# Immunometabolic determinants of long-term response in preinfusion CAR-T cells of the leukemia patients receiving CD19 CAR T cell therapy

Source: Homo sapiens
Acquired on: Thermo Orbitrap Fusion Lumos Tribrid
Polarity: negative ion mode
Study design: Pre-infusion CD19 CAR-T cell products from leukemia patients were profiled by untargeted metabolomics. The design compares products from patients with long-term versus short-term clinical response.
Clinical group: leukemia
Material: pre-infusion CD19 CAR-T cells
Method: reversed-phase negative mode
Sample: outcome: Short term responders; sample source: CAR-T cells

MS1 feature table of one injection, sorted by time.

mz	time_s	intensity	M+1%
808.285	597	9.3e4	-
258.982	597	6.2e4	-
178.292	597	5.7e4	-
595.002	597	5.4e4	-
411.027	597	4.8e4	-
182.999	597	4.5e4	-
217.855	597	4.5e4	-
317.024	597	4.4e4	-
637.012	599	5.4e4	-
116.933	600	5.5e4	-
202.042	601	1.1e5	-
540.993	601	4.8e4	-
202.472	602	2.4e5	-
808.285	602	9.2e4	-
483.028	603	4.7e4	-
808.312	604	1.4e5	-
344.981	604	5.8e4	-
392.981	604	5.5e4	-
433.029	604	5.1e4	-
263.013	604	4.7e4	-
675.047	604	4.5e4	-
411.027	604	4.3e4	-
202.103	605	2.7e5	-
679.022	605	5.4e4	-
230.989	605	4.9e4	-
543.028	605	4.9e4	-
416.981	608	4.5e4	-
595.022	609	4.6e4	-
508.987	610	4.7e4	-
202.033	610	1.3e5	-
409.030	610	4.7e4	-
665.042	612	4.8e4	-
617.026	612	7.0e4	-
575.054	612	5.0e4	-
293.180	613	2.9e5	-
133.924	613	1.9e5	-
128.929	613	1.1e5	-
101.934	614	3.5e5	-
118.924	614	1.7e5	-
142.929	614	1.4e5	-
135.895	614	1.4e5	-
113.926	614	1.4e5	-
102.932	614	1.1e5	-
577.032	614	5.8e4	-
202.115	615	8.0e4	-
294.183	615	4.6e4	-
639.030	615	4.5e4	-
202.025	616	7.9e4	-
194.907	617	2.3e5	-
224.999	617	5.8e4	-
182.985	619	8.3e4	-
286.995	619	8.1e4	-
597.056	619	6.6e4	-
539.035	619	6.4e4	-
530.990	619	5.6e4	-
543.028	619	5.6e4	-
166.994	619	1.4e5	-
347.014	619	7.4e4	-
191.108	619	6.9e4	-
599.015	619	6.8e4	-
219.006	619	6.7e4	-
292.986	619	6.6e4	-
609.018	619	6.1e4	-
411.027	619	5.9e4	-
625.013	619	5.7e4	-
625.051	619	5.6e4	-
236.980	619	5.1e4	-
697.048	619	5.0e4	-
243.007	619	4.8e4	-
210.983	619	4.8e4	-
202.472	620	2.6e5	-
808.313	620	2.4e5	-
117.919	620	1.0e5	-
253.011	620	8.0e4	-
196.986	620	5.5e4	-
161.914	620	5.4e4	-
277.010	620	4.9e4	-
297.017	620	4.6e4	-
423.027	620	4.6e4	-
201.682	621	2.5e5	-
808.286	621	1.0e5	-
474.984	621	5.7e4	-
221.004	622	5.4e4	-
433.029	622	5.1e4	-
202.045	622	2.7e5	-
201.352	622	2.0e5	-
202.109	622	2.0e5	-
202.809	622	1.9e5	-
559.022	622	1.1e5	-
561.019	622	7.5e4	-
675.047	622	7.4e4	-
647.052	622	5.7e4	-
317.024	622	5.7e4	-
174.999	622	4.7e4	-
571.022	622	4.6e4	-
263.013	622	4.6e4	-
229.998	623	5.5e4	-
130.929	624	8.1e4	-
202.049	625	2.4e5	-
202.039	625	1.8e5	-
573.020	625	7.2e4	-
591.029	625	6.9e4	-
665.043	625	5.7e4	-
613.032	625	5.6e4	-
391.021	625	5.3e4	-
455.033	625	4.5e4	-
202.103	628	2.8e5	-
343.141	629	1.2e5	-
223.020	629	9.6e4	-
715.041	629	6.0e4	-
126.905	629	4.5e4	-
421.029	630	5.2e4	-
224.999	630	4.3e4	-
202.045	631	2.7e5	-
429.037	631	6.6e4	-
175.000	631	4.7e4	-
409.030	632	6.0e4	-
627.030	632	5.9e4	-
454.978	632	4.8e4	-
547.060	632	4.7e4	-
693.038	633	8.9e4	-
675.048	633	7.0e4	-
613.012	633	6.3e4	-
597.056	633	6.1e4	-
743.033	633	5.7e4	-
463.040	633	5.1e4	-
201.999	634	2.8e5	-
202.106	634	2.6e5	-
201.072	634	1.5e5	-
657.021	634	7.9e4	-
370.978	634	5.6e4	-
202.111	635	1.7e5	-
615.047	635	9.6e4	-
191.014	635	8.7e4	-
639.030	635	8.4e4	-
625.051	635	5.9e4	-
296.980	635	5.5e4	-
401.043	635	5.3e4	-
539.035	635	5.0e4	-
234.984	636	6.2e4	-
258.982	636	5.9e4	-
830.593	636	5.9e4	-
187.942	636	4.8e4	-
169.009	636	4.6e4	-
135.007	636	4.6e4	-
182.985	638	7.3e4	-
613.032	638	4.3e4	-
202.049	638	2.0e5	-
202.472	639	2.9e5	-
808.286	639	1.1e5	-
202.476	641	2.2e5	-
523.003	641	2.2e5	-
555.009	641	2.1e5	-
531.010	641	1.5e5	-
398.990	641	1.3e5	-
402.984	641	1.1e5	-
609.018	641	7.5e4	-
675.047	641	7.3e4	-
725.043	641	6.2e4	-
224.999	641	5.8e4	-
697.048	641	5.6e4	-
221.004	641	5.5e4	-
421.030	641	5.2e4	-
490.996	641	2.1e5	-
601.031	641	1.9e5	-
587.015	641	1.8e5	-
597.019	641	1.8e5	-
521.006	641	1.8e5	-
583.003	641	1.6e5	-
458.990	641	1.6e5	-
619.021	641	1.6e5	-
545.006	641	1.4e5	-
478.996	641	1.3e5	-
611.035	641	1.3e5	-
563.016	641	1.3e5	-
553.013	641	1.3e5	-
502.996	641	1.2e5	-
802.563	641	1.2e5	-
262.995	641	1.2e5	-
518.990	641	1.2e5	-
487.002	641	1.2e5	-
567.029	641	1.1e5	-
661.032	641	1.1e5	-
567.008	641	1.0e5	-
286.995	641	1.0e5	-
486.984	641	9.8e4	-
607.023	641	9.6e4	-
543.029	641	9.4e4	-
205.009	641	9.1e4	-
683.033	641	8.8e4	-
665.042	641	8.8e4	-
368.980	641	8.6e4	-
625.013	641	8.6e4	-
643.041	641	8.5e4	-
581.025	641	8.4e4	-
501.018	641	8.3e4	-
595.023	641	8.0e4	-
599.015	641	7.7e4	-
266.989	641	7.4e4	-
559.003	641	7.3e4	-
579.009	641	7.1e4	-
327.008	641	7.1e4	-
282.982	641	6.9e4	-
648.915	641	6.7e4	-
483.027	641	6.6e4	-
561.019	641	6.6e4	-
498.984	641	6.4e4	-
377.023	641	6.3e4	-
464.981	641	6.2e4	-
591.029	641	5.9e4	-
174.999	641	5.9e4	-
389.024	641	5.6e4	-
307.019	641	5.6e4	-
539.035	641	5.5e4	-
571.022	641	5.5e4	-
277.010	641	5.4e4	-
331.021	641	5.3e4	-
499.041	641	5.1e4	-
428.981	641	4.9e4	-
202.052	642	2.1e5	-
593.007	642	8.4e4	-
317.024	642	6.7e4	-
255.027	642	6.6e4	-
577.033	642	6.6e4	-
627.030	642	6.3e4	-
285.017	642	5.9e4	-
356.980	642	5.3e4	-
617.026	642	7.3e4	-
513.037	642	7.3e4	-
537.018	645	3.0e5	-
533.006	645	2.3e5	-
550.997	645	1.7e5	-
629.025	645	1.6e5	-
651.028	645	1.6e5	-
647.016	645	1.4e5	-
633.037	645	1.2e5	-
595.002	645	1.0e5	-
679.022	645	9.9e4	-
575.016	645	9.7e4	-
561.000	645	8.8e4	-
438.984	645	8.2e4	-
230.989	645	7.7e4	-
599.036	645	7.4e4	-
462.985	645	6.3e4	-
433.029	645	6.2e4	-
483.028	645	6.0e4	-
542.990	645	5.7e4	-
454.978	645	4.8e4	-
297.017	645	4.8e4	-
808.313	645	2.3e5	-
232.985	645	7.3e4	-
219.006	645	6.5e4	-
353.024	645	6.4e4	-
549.038	645	6.1e4	-
319.020	645	5.5e4	-
171.008	645	5.4e4	-
261.016	645	5.1e4	-
202.473	646	2.6e5	60
206.988	646	8.2e4	-
416.981	646	6.3e4	-
369.036	646	6.0e4	-
196.986	646	5.3e4	-
476.981	646	4.9e4	-
600.994	646	4.7e4	-
589.033	647	7.2e4	-
647.053	647	6.8e4	-
234.984	647	5.0e4	-
200.860	647	1.0e5	-
479.034	648	4.6e4	-
202.477	649	2.1e5	-
521.025	649	7.2e4	-
394.978	649	6.3e4	-
898.603	649	6.2e4	-
571.023	649	6.0e4	-
511.041	654	4.4e4	-
136.892	654	2.4e5	-
202.476	654	1.8e5	-
657.020	654	4.7e4	-
733.031	654	4.4e4	-
135.895	655	8.1e4	-
202.052	655	2.3e5	-
202.120	655	1.2e5	-
202.115	655	8.7e4	-
202.112	655	6.2e4	-
202.046	656	2.3e5	-
202.109	656	1.7e5	-
258.982	656	6.0e4	-
761.024	657	4.8e4	-
564.992	657	4.7e4	-
286.995	658	4.6e4	-
579.009	659	5.6e4	-
593.044	659	5.2e4	-
306.983	659	5.1e4	-
204.990	659	4.8e4	-
464.981	659	4.6e4	-
186.983	659	4.6e4	-
118.927	661	9.3e4	-
589.033	661	4.8e4	-
230.989	661	4.4e4	-
201.684	661	2.3e5	-
202.106	662	2.2e5	-
615.009	662	1.4e5	-
201.073	662	1.0e5	-
392.981	662	9.6e4	-
202.032	662	9.2e4	-
312.837	662	7.4e4	-
202.251	662	6.3e4	-
581.026	662	5.9e4	-
394.978	662	5.2e4	-
466.979	662	5.1e4	-
445.031	662	4.9e4	-
327.008	662	4.9e4	-
498.984	662	4.3e4	-
591.010	663	4.4e4	-
202.099	663	2.9e5	-
201.353	663	1.3e5	-
727.024	663	5.3e4	-
589.013	663	4.8e4	-
637.012	664	1.1e5	-
897.600	664	9.5e4	68
697.012	664	6.7e4	-
851.595	664	6.4e4	-
599.016	664	5.5e4	-
573.020	664	5.5e4	-
542.990	664	5.1e4	-
202.109	665	2.7e5	-
534.984	665	5.6e4	-
599.036	665	5.4e4	-
657.021	665	5.2e4	-
187.942	665	5.0e4	-
574.997	665	4.8e4	-
339.201	665	4.4e4	-
202.473	666	2.9e5	-
725.044	667	6.0e4	-
627.008	667	5.6e4	-
717.021	668	5.6e4	-
202.115	669	1.1e5	-
707.016	669	4.7e4	-
663.011	669	4.4e4	-
202.055	669	2.5e5	-
808.285	669	8.8e4	-
757.049	669	4.7e4	-
219.006	669	4.5e4	-
202.105	670	2.0e5	-
202.109	670	1.1e5	-
551.015	670	5.1e4	-
557.026	670	4.8e4	-
330.983	670	4.8e4	-
765.035	672	4.4e4	-
202.038	672	9.9e4	-
118.927	674	8.1e4	-
669.019	677	1.2e5	-
711.028	677	1.1e5	-
717.020	677	7.7e4	-
701.024	677	7.7e4	-
695.016	677	7.5e4	-
733.030	677	7.4e4	-
807.046	677	6.8e4	-
715.039	677	6.6e4	-
599.015	677	6.6e4	-
793.030	677	6.6e4	-
569.006	677	6.5e4	-
584.999	677	5.9e4	-
747.044	677	5.7e4	-
655.003	677	5.6e4	-
627.031	677	5.6e4	-
621.000	677	5.5e4	-
537.000	677	5.5e4	-
804.576	677	5.4e4	-
270.982	677	5.2e4	-
581.026	677	5.1e4	-
339.201	677	4.6e4	-
543.029	677	4.6e4	-
598.996	677	4.4e4	-
369.036	677	4.3e4	-
729.019	677	7.8e4	-
743.034	677	5.7e4	-
517.032	678	4.4e4	-
202.472	680	1.1e5	-
202.036	681	3.2e5	-
201.352	681	2.4e5	-
202.809	681	2.3e5	-
202.112	681	2.0e5	-
202.119	681	1.0e5	-
178.292	681	4.9e4	-
248.974	684	2.0e5	-
118.927	684	1.0e5	-
645.021	684	5.0e4	-
609.019	684	5.0e4	-
594.413	684	1.5e5	-
258.982	685	4.7e4	-
852.596	685	4.5e4	-
568.987	685	4.4e4	-
591.010	685	4.4e4	-
201.999	685	1.7e5	-
194.907	685	1.3e5	-
425.024	685	4.6e4	-
501.019	686	4.8e4	-
601.032	686	4.8e4	-
202.103	687	2.9e5	-
